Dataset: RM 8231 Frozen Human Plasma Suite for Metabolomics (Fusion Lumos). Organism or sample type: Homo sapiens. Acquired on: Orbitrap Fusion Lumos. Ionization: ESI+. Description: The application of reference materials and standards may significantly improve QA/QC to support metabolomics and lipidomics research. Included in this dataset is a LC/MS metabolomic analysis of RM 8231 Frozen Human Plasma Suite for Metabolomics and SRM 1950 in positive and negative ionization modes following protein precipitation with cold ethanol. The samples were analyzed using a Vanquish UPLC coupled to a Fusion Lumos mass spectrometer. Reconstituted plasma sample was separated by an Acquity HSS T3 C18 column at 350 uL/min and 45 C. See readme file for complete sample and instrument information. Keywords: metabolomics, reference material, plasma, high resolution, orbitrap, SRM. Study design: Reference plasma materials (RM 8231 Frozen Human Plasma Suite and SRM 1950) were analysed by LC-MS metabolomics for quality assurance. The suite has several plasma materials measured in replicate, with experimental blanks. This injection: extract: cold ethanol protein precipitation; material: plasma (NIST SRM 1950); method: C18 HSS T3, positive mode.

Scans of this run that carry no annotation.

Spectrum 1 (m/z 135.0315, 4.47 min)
56.9644[351];
84.9590[1000];
88.9897[21];
102.9696[128];
107.0001[22];
120.9801[21]

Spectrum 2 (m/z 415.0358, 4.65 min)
61.0099[31];
73.0461[698];
75.0255[32];
91.0566[937];
313.2035[110];
326.9660[75];
331.2134[48];
344.9751[1000];
399.0028[33];
415.0348[233]

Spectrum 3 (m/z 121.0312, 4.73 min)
56.9644[806];
60.9573[68];
62.9895[106];
70.9798[130];
80.9999[130];
84.9591[1000];
88.9520[82];
88.9900[90];
102.9696[129];
107.0002[74]

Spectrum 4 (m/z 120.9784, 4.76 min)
56.9644[832];
60.9572[80];
65.0381[67];
70.9797[136];
84.9590[1000];
88.9519[89];
88.9900[99];
95.0485[42];
102.9695[139];
107.0002[77]

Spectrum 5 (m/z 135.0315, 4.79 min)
56.9644[369];
70.9796[22];
79.0537[22];
84.9591[1000];
88.9898[24];
102.9696[130];
107.0002[27];
120.9801[21]

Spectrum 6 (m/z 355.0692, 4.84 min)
72.0802[179];
73.0462[404];
74.0456[66];
91.0567[1000];
92.0562[170];
268.9779[78];
269.9777[129];
285.0087[233];
286.0092[646];
311.2929[63]

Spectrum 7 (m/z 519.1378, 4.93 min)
73.0462[207];
91.0566[234];
149.0439[213];
167.0545[385];
239.0939[95];
281.0510[101];
299.0609[1000];
344.9757[225];
359.0281[114];
415.0358[96]

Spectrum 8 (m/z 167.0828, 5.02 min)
94.0726[37];
103.0535[37];
104.0568[199];
108.0518[23];
120.0800[143];
121.0834[1000]

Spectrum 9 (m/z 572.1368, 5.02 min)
307.0276[75];
333.0069[89];
335.0224[69];
351.0171[149];
353.0328[114];
422.0541[70];
425.0692[113];
481.0819[517];
499.0928[71];
572.1362[1000]

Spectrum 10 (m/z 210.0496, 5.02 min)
56.9643[56];
86.0631[21];
118.9948[37];
133.0883[42];
194.0957[187];
210.0495[1000]

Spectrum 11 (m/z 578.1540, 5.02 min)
210.0496[1000];
391.0938[166];
578.1539[133]

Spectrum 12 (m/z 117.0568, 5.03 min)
56.9644[991];
84.9591[1000];
89.0380[36];
90.0458[83];
91.0536[33];
102.9696[126];
115.0535[40];
117.0566[204]

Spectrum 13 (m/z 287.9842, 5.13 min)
97.9906[117];
116.0011[103];
134.0117[40];
190.0182[51];
206.0116[66];
208.0272[1000];
224.0218[77];
226.0377[825];
269.9751[124];
287.9839[989]

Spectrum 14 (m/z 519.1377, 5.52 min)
73.0464[184];
91.0568[219];
149.0442[196];
167.0547[444];
239.0939[95];
281.0505[108];
299.0602[1000];
344.9747[237];
359.0268[85];
415.0340[93]

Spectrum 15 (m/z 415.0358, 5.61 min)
73.0461[676];
80.9471[36];
91.0565[961];
107.9662[29];
295.1947[37];
313.2033[143];
326.9667[79];
331.2139[68];
344.9751[1000];
415.0354[229]

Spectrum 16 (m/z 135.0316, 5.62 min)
56.9644[374];
70.9796[33];
79.0536[21];
84.9591[1000];
88.9898[33];
102.9696[123];
107.0002[35]

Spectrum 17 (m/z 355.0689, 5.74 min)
72.0802[175];
73.0462[702];
74.0457[118];
74.0497[75];
91.0567[1000];
92.0562[145];
269.9777[124];
285.0086[265];
286.0093[681];
311.2937[97]

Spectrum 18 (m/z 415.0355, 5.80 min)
61.0098[25];
73.0461[646];
91.0566[1000];
107.9655[35];
313.2035[122];
326.9670[64];
331.2146[80];
344.9753[975];
345.0243[35];
415.0353[215]

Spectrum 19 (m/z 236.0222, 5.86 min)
56.9643[68];
84.9590[1000];
102.9695[117];
134.0591[262];
190.0166[21];
208.0271[159];
218.0114[50];
226.0376[130];
236.0220[76]

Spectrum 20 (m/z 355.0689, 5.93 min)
72.0801[192];
73.0462[619];
74.0457[119];
74.0498[59];
91.0567[1000];
92.0562[155];
269.9777[132];
285.0088[263];
286.0091[700];
311.2921[72]

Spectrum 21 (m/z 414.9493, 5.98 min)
61.0103[39];
73.0466[655];
91.0571[945];
139.0127[125];
218.9693[729];
313.2039[126];
326.9655[81];
331.2145[62];
344.9754[1000];
345.0247[27]

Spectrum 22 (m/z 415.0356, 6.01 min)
61.0099[35];
73.0461[653];
91.0566[917];
107.9658[37];
218.9687[86];
313.2038[145];
326.9652[62];
331.2133[79];
344.9754[1000];
415.0353[203]

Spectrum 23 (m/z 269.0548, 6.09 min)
56.9645[144];
88.9520[45];
194.0231[42];
212.0333[41];
219.0190[60];
237.0289[226];
255.0393[1000];
259.0327[48];
259.0700[153];
269.0547[51]

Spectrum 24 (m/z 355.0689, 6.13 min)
72.0802[223];
73.0462[717];
74.0457[107];
91.0566[1000];
92.0561[122];
107.9660[74];
269.9778[158];
285.0082[282];
286.0090[661];
311.2921[90]

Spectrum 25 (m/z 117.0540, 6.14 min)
56.9644[945];
84.9590[1000];
102.9696[124]

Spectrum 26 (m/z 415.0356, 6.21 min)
73.0461[697];
80.9471[40];
91.0566[948];
107.9659[36];
295.1937[35];
313.2038[160];
326.9662[83];
331.2141[72];
344.9752[1000];
415.0354[247]

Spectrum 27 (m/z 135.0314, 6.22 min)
56.9644[392];
70.9797[35];
79.0536[23];
84.9590[1000];
88.9898[37];
102.9695[143];
107.0001[48];
120.9800[31]

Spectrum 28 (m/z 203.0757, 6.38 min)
56.9644[680];
84.9590[1000];
102.9695[134];
115.0232[39];
117.0389[84];
129.0215[65];
135.0495[57];
147.0320[114];
175.0269[53];
203.0772[38]

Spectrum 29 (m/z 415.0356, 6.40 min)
61.0099[31];
73.0460[669];
91.0565[967];
313.2033[106];
326.9651[66];
331.2135[65];
344.9252[25];
344.9749[1000];
345.0243[26];
415.0357[212]

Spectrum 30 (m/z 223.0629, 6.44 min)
103.0538[24];
120.0803[1000];
131.0487[27];
166.0858[167];
177.1019[27];
209.0110[77]

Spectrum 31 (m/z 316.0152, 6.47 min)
178.0168[474];
180.0325[433];
196.0274[306];
198.0430[302];
206.0117[411];
208.0274[245];
224.0221[1000];
242.0327[267];
287.9844[617];
305.9950[167]

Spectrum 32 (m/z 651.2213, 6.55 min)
188.0697[113];
235.0745[176];
261.0537[570];
275.0691[88];
279.0641[1000];
293.0799[126];
316.0596[99];
402.1109[137];
430.1057[161];
447.1324[570]

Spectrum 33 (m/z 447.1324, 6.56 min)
217.0641[285];
218.0673[208];
235.0747[117];
243.0437[117];
244.0468[117];
261.0540[1000];
262.0571[950];
279.0644[322];
280.0674[325];
403.1147[113]

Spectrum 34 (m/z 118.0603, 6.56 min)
65.0381[42];
91.0535[889];
118.0642[1000]

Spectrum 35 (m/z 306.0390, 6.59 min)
56.9643[162];
101.9490[366];
132.0797[295];
174.0215[255];
192.0322[255];
215.0479[215];
217.0637[479];
235.0741[232];
261.0536[1000];
279.0641[352]

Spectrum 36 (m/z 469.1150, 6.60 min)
261.0525[21];
265.0277[25];
283.0352[438];
301.0460[97];
319.0446[21];
338.0386[21];
339.0490[416];
340.0555[28];
357.0591[40];
469.1137[1000]

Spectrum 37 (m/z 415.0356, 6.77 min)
73.0461[458];
91.0565[997];
105.0720[36];
107.9657[40];
167.0545[37];
313.2041[93];
326.9680[39];
331.2141[102];
344.9752[1000];
415.0354[195]

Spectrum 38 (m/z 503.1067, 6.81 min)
73.0463[302];
91.0567[434];
149.0440[369];
167.0547[863];
168.0553[283];
299.0609[796];
300.0615[1000];
344.9753[198];
345.9750[337];
416.0360[238]

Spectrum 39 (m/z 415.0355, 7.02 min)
73.0461[687];
80.9472[27];
91.0565[950];
107.9659[67];
313.2038[147];
326.9646[75];
331.2149[73];
344.9751[1000];
345.0235[37];
415.0354[221]

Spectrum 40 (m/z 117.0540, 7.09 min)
56.9644[910];
84.9591[1000];
102.9696[106]

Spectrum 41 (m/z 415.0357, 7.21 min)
73.0461[685];
91.0566[930];
288.9897[56];
313.0623[151];
313.2043[147];
331.0731[85];
331.2134[64];
344.9754[1000];
375.0640[54];
415.0353[196]

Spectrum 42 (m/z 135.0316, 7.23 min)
56.9644[421];
70.9797[75];
79.0537[27];
84.9591[1000];
88.9899[54];
102.9696[127];
107.0002[54];
120.9801[21]

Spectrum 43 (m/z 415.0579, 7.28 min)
73.0461[684];
91.0565[865];
244.9998[54];
288.9898[60];
313.0622[142];
313.2032[118];
326.9651[59];
331.0727[81];
331.2142[74];
344.9751[1000]

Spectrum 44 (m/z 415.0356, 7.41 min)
73.0461[688];
80.9470[29];
91.0566[982];
107.9656[59];
313.2035[141];
326.9656[88];
331.2138[73];
344.9752[1000];
345.0234[41];
415.0353[226]

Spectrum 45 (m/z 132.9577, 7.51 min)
56.9418[49];
68.9816[445];
86.9921[735];
91.0234[52];
91.0535[37];
104.9071[91];
105.0026[1000];
105.0692[74];
119.0182[175];
123.0131[161]

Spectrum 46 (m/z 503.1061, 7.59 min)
73.0462[393];
91.0567[437];
107.9660[228];
149.0441[396];
167.0546[920];
168.0554[262];
299.0608[823];
300.0612[1000];
344.9761[264];
345.9757[381]

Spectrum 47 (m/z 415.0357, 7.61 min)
61.0099[33];
73.0461[657];
91.0565[983];
107.9660[54];
295.1947[26];
313.2032[121];
326.9663[69];
331.2145[72];
344.9753[1000];
415.0361[208]

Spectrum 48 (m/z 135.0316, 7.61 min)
56.9644[479];
70.9797[64];
79.0536[27];
84.9590[1000];
88.9899[57];
102.9695[135];
107.0002[71];
120.9799[31]

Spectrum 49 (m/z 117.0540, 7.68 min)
56.9644[921];
84.9591[1000];
102.9696[115]

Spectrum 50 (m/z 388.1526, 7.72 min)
73.0463[57];
91.0567[67];
148.0498[333];
148.0860[86];
175.0336[83];
176.0813[1000];
258.0042[120];
276.0151[83];
356.0721[75];
388.1541[506]

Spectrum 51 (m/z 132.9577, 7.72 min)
56.9418[58];
68.9816[465];
72.9365[42];
86.9920[775];
91.0233[55];
104.9071[99];
105.0025[1000];
105.0691[82];
119.0181[168];
123.0130[165]

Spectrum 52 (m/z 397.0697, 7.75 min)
56.9646[92];
174.0226[54];
192.0327[658];
210.0432[1000];
218.0127[45];
228.0536[184];
236.0225[518];
254.0329[706];
327.1010[159];
397.0707[42]

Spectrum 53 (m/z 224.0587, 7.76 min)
56.9643[559];
62.9812[37];
70.9798[40];
192.0325[429];
210.0082[30];
210.0430[1000]

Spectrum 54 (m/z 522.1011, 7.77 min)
175.0332[1000];
224.0285[207];
258.0040[459];
276.0144[255];
298.0725[114];
300.0616[122];
301.0583[92];
370.0566[291];
388.0678[253];
522.1002[371]

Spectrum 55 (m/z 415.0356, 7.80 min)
73.0461[718];
91.0565[982];
313.0643[35];
313.2038[133];
326.9663[94];
331.0716[89];
331.2138[67];
344.9752[1000];
401.0439[33];
415.0356[217]

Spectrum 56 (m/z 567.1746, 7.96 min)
97.9908[46];
142.0168[104];
192.0321[55];
206.0482[82];
259.0746[1000];
260.0588[68];
277.0850[737];
344.1271[209];
395.1294[46];
567.1726[53]

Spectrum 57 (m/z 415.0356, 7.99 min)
73.0461[673];
80.9472[30];
91.0566[945];
107.9660[76];
295.1932[32];
313.2033[161];
326.9656[78];
331.2143[79];
344.9752[1000];
415.0354[200]

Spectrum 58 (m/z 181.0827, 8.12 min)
56.9644[104];
84.9590[1000];
102.9696[123];
120.9801[22];
124.0499[143];
138.0656[23];
142.0605[28];
149.0227[64];
163.0384[32];
167.0549[30]

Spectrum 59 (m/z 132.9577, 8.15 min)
56.9418[61];
68.9816[472];
72.9365[38];
86.9920[792];
91.0233[53];
104.9070[97];
105.0025[1000];
105.0691[78];
119.0181[179];
123.0131[169]

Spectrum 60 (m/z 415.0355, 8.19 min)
73.0461[664];
91.0565[921];
107.9658[56];
270.0753[34];
313.2038[161];
326.9650[67];
331.2144[98];
344.9750[1000];
345.0241[33];
415.0353[215]

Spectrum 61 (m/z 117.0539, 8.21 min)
56.9644[950];
84.9590[1000];
102.9696[122]

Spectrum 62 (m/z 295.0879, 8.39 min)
56.9645[48];
84.9592[27];
195.0867[45];
235.0674[70];
253.0771[646];
263.0623[32];
271.0876[1000];
281.0719[564];
285.1035[22];
295.0879[22]

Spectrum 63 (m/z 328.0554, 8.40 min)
72.0801[103];
90.0905[30];
101.9489[1000];
119.9594[379];
137.9699[173];
155.9806[34];
272.0889[22];
282.0733[35];
283.2621[54];
314.0392[234]

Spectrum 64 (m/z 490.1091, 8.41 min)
73.0461[51];
101.9491[1000];
107.9664[104];
119.9597[256];
137.9702[164];
296.0309[91];
314.0398[941];
314.0774[73];
332.0505[750];
419.9935[118]

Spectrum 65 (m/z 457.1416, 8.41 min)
80.9474[69];
107.9662[66];
253.0770[246];
267.9261[85];
271.0876[408];
281.0722[1000];
299.0818[263];
410.9173[54]

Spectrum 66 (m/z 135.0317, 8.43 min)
56.9644[463];
70.9797[118];
79.0536[26];
84.9590[1000];
88.9899[79];
102.9696[130];
107.0002[70]

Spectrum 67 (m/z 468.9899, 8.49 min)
248.9501[113];
266.9600[1000];
284.9706[699];
357.0076[122];
365.9226[87];
375.0174[634];
393.0256[388];
409.0088[94];
411.0266[105];
454.9745[201]

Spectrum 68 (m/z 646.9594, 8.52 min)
153.0278[195];
154.0312[54];
232.9846[1000];
233.9877[461];
379.9933[28];
397.0026[31];
398.0024[45];
477.9628[39];
488.0460[31];
568.0092[45]

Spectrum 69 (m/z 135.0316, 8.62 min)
56.9644[465];
70.9797[128];
79.0536[25];
84.9590[1000];
88.9899[83];
102.9696[126];
107.0002[71]

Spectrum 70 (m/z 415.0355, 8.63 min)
61.0101[36];
73.0461[619];
91.0566[927];
107.9659[62];
313.2041[139];
326.9652[68];
331.2158[67];
344.9753[1000];
345.0241[36];
415.0355[207]

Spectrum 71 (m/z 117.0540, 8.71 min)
56.9644[923];
84.9591[1000];
102.9696[105]

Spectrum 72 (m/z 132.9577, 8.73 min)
56.9418[60];
68.9816[458];
86.9921[768];
91.0233[50];
91.0536[36];
104.9071[91];
105.0026[1000];
105.0692[71];
119.0182[178];
123.0131[155]

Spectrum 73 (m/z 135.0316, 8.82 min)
56.9644[490];
70.9797[139];
79.0536[27];
84.9590[1000];
88.9899[92];
102.9696[128];
107.0002[80];
120.9800[20]

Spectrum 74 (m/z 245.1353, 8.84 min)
69.0693[161];
81.0693[175];
84.9591[205];
91.0536[146];
95.0850[189];
107.0847[149];
119.0848[172];
133.1005[219];
147.1163[144];
245.1349[1000]

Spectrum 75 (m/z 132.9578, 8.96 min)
56.9418[60];
68.9817[483];
72.9366[40];
86.9921[764];
91.0234[55];
104.9071[98];
105.0026[1000];
105.0692[71];
119.0182[185];
123.0131[154]

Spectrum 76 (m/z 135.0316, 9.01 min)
56.9644[500];
70.9797[144];
79.0536[66];
84.9590[1000];
88.9899[98];
95.0485[29];
102.9696[125];
107.0002[84];
107.0484[28]

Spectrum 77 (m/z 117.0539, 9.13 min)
56.9644[916];
84.9590[1000];
102.9696[107]

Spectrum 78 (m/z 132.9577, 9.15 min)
56.9418[58];
68.9816[462];
72.9365[37];
86.9921[757];
91.0234[51];
104.9071[91];
105.0026[1000];
105.0691[67];
119.0182[174];
123.0131[151]

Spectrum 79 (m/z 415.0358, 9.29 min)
73.0461[647];
91.0566[970];
107.9660[75];
295.1949[49];
313.2040[172];
326.9667[66];
331.2147[71];
344.9754[1000];
345.0232[35];
415.0360[224]

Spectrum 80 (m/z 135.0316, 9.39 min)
56.9644[536];
70.9797[179];
79.0536[34];
84.9590[1000];
88.9900[111];
102.9696[122];
107.0002[88]

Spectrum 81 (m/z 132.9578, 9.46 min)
56.9418[69];
68.9817[464];
72.9366[39];
86.9921[766];
91.0234[51];
104.9071[87];
105.0026[1000];
105.0692[72];
119.0182[183];
123.0131[156]

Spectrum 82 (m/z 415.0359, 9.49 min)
73.0461[612];
91.0566[853];
107.9660[65];
295.1966[43];
313.2038[156];
326.9651[61];
331.2150[78];
344.9753[1000];
345.0229[39];
415.0354[209]

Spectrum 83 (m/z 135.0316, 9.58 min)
56.9644[521];
70.9798[176];
79.0536[30];
84.9590[1000];
88.9900[114];
102.9695[124];
107.0002[89];
120.9801[20]

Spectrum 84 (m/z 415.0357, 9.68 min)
73.0461[614];
80.9471[31];
91.0565[861];
107.9658[46];
295.1934[29];
313.2036[128];
326.9666[57];
331.2148[70];
344.9753[1000];
415.0359[227]

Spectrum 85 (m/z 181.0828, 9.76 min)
56.9644[92];
84.9591[1000];
102.9697[120];
124.0500[59];
149.0229[51];
163.0384[23];
167.0551[21]

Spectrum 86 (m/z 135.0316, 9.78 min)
56.9644[537];
70.9797[198];
79.0536[32];
84.9590[1000];
88.9899[124];
102.9695[122];
107.0002[94]

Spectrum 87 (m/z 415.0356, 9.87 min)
73.0461[673];
91.0565[940];
107.9658[77];
295.1939[33];
313.2039[148];
326.9667[76];
331.2145[83];
344.9752[1000];
345.0239[30];
415.0356[236]

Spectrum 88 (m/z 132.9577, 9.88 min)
56.9418[57];
68.9816[462];
86.9920[760];
91.0233[51];
101.0077[36];
104.9071[87];
105.0025[1000];
105.0691[67];
119.0181[196];
123.0131[153]

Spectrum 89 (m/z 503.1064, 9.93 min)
73.0464[260];
91.0569[288];
149.0442[278];
167.0547[609];
239.0937[133];
281.0505[109];
299.0603[1000];
344.9746[313];
359.0267[119];
415.0349[151]

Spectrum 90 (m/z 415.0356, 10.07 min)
61.0099[30];
73.0461[682];
80.9469[42];
91.0565[942];
107.9657[71];
313.2036[148];
326.9656[76];
331.2140[95];
344.9751[1000];
415.0353[209]

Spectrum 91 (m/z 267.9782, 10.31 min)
117.0564[753];
143.0720[371];
144.0436[36];
145.0513[124];
169.0512[72];
187.0619[42];
197.9727[74];
222.9803[42];
225.9674[1000];
267.9781[119]

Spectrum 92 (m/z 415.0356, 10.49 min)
73.0461[621];
80.9471[66];
91.0565[940];
107.9659[100];
313.2040[169];
326.9662[66];
331.2145[81];
344.9753[1000];
345.0230[45];
415.0355[234]

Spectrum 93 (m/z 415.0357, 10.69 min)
61.0101[40];
73.0461[604];
80.9472[37];
91.0565[891];
107.9659[78];
313.2045[173];
326.9652[68];
331.2147[85];
344.9753[1000];
415.0359[259]

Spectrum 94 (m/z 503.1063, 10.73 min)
73.0462[379];
91.0567[473];
107.9660[415];
149.0440[435];
167.0546[900];
168.0550[296];
299.0607[837];
300.0615[1000];
345.9760[392];
416.0348[196]

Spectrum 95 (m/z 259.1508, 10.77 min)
56.9645[51];
84.9592[110];
117.0692[43];
119.0845[51];
146.0592[51];
158.9270[99];
176.9361[47];
204.9323[66];
227.0589[60];
259.1507[1000]

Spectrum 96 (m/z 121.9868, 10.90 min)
56.9644[134];
57.9344[1000];
59.9401[191];
71.9513[41];
79.0536[46];
80.0488[48];
94.0644[119];
95.0485[44];
105.0692[44];
107.9708[167]

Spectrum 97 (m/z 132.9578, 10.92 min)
56.9418[53];
68.9816[471];
86.9921[765];
91.0233[55];
101.0077[40];
104.9071[86];
105.0026[1000];
105.0691[64];
119.0182[187];
123.0131[163]

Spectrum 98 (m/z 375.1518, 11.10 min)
73.0465[28];
91.0568[40];
148.0500[390];
148.0863[83];
149.0533[197];
149.0897[56];
176.0813[1000];
177.0844[816];
240.1141[22];
361.0260[48]

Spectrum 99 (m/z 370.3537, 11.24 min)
73.0462[224];
84.0800[82];
91.0566[357];
107.0515[114];
221.1064[1000];
222.1095[82];
247.1220[66];
285.0085[230];
322.1544[357];
370.3545[102]

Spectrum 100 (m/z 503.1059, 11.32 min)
73.0462[448];
91.0566[459];
107.9659[414];
149.0439[399];
167.0545[801];
168.0549[332];
299.0607[879];
300.0610[1000];
345.9754[311];
416.0359[236]

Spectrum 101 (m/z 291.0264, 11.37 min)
62.9811[79];
81.0690[24];
84.9587[29];
125.9348[732];
158.9269[34];
176.9371[25];
188.0801[70];
204.9323[49];
211.0694[529];
291.0262[1000]

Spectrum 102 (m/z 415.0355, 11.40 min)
73.0461[641];
80.9473[33];
91.0565[916];
107.9658[74];
313.2036[186];
326.9667[59];
331.2141[104];
344.9751[1000];
345.0243[30];
415.0344[226]

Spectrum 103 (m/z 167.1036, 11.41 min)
56.9644[311];
84.9590[1000];
102.9695[183];
106.9630[49];
107.0004[66];
120.9798[77];
124.0497[77];
125.0107[51];
139.0262[51];
167.1036[53]

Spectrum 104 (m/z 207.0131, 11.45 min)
56.9643[126];
84.9590[158];
100.9903[58];
105.0691[50];
121.0276[158];
163.0237[101];
181.0339[1000];
197.0289[142];
199.0447[107];
207.0133[286]

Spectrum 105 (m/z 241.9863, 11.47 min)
55.9339[70];
56.9643[76];
57.0695[146];
151.0299[100];
165.9706[72];
168.0568[1000];
169.9323[73];
186.0676[71];
214.0089[88];
215.9825[68]

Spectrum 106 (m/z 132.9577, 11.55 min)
56.9418[55];
68.9816[462];
86.9920[761];
91.0233[53];
101.0076[39];
104.9071[87];
105.0025[1000];
105.0691[59];
119.0181[187];
123.0131[160]

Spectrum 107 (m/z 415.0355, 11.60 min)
61.0100[41];
73.0461[694];
80.9470[54];
91.0565[947];
107.9658[90];
313.2036[188];
326.9670[52];
331.2144[85];
344.9751[1000];
415.0355[225]

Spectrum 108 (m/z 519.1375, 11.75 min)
73.0464[209];
91.0569[231];
149.0443[192];
167.0547[455];
239.0939[106];
281.0499[106];
299.0602[1000];
344.9745[268];
359.0267[85];
415.0346[103]

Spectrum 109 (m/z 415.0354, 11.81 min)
73.0460[687];
80.9470[73];
91.0565[920];
107.9658[115];
295.1940[35];
313.2035[125];
326.9653[58];
331.2144[64];
344.9751[1000];
415.0359[213]

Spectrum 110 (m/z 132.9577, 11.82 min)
56.9418[57];
68.9817[483];
86.9921[759];
91.0234[48];
101.0077[45];
104.9071[75];
105.0026[1000];
105.0692[80];
119.0182[193];
123.0131[164]

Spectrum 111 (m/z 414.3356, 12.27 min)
73.0464[634];
91.0569[905];
105.0726[45];
142.9378[78];
309.1874[24];
326.9636[69];
344.9755[1000];
355.1620[31];
383.1667[31];
414.3352[935]

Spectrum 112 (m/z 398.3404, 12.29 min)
142.9378[84];
172.0959[87];
210.0367[78];
221.1062[202];
253.0785[1000];
254.0834[89];
279.0934[142];
398.3375[95]

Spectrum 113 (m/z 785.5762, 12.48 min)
60.0804[43];
86.0958[172];
87.0992[49];
124.9991[92];
127.0034[21];
184.0727[1000];
185.0760[345];
186.0772[245];
187.0804[28]

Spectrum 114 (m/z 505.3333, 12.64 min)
93.0691[27];
95.0846[22];
167.0544[29];
199.0202[77];
217.0308[144];
301.0591[32];
311.2333[103];
329.2438[1000];
487.2660[54];
505.3342[82]

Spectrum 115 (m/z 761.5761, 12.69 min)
60.0803[36];
86.0958[131];
87.0992[39];
124.9991[75];
184.0726[1000];
185.0759[351];
186.0771[260];
187.0803[31]

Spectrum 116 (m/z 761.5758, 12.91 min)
60.0803[34];
86.0958[138];
87.0992[42];
124.9991[71];
184.0726[1000];
185.0759[356];
186.0772[274];
187.0802[36]

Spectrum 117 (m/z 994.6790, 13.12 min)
60.0804[37];
86.0958[129];
87.0990[39];
104.1064[38];
124.9992[51];
184.0727[1000];
185.0760[301];
186.0772[175];
497.3455[23]

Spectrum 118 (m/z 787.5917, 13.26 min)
60.0803[38];
86.0957[165];
87.0991[54];
104.1063[24];
124.9990[94];
184.0726[1000];
185.0758[341];
186.0771[241];
187.0800[32]
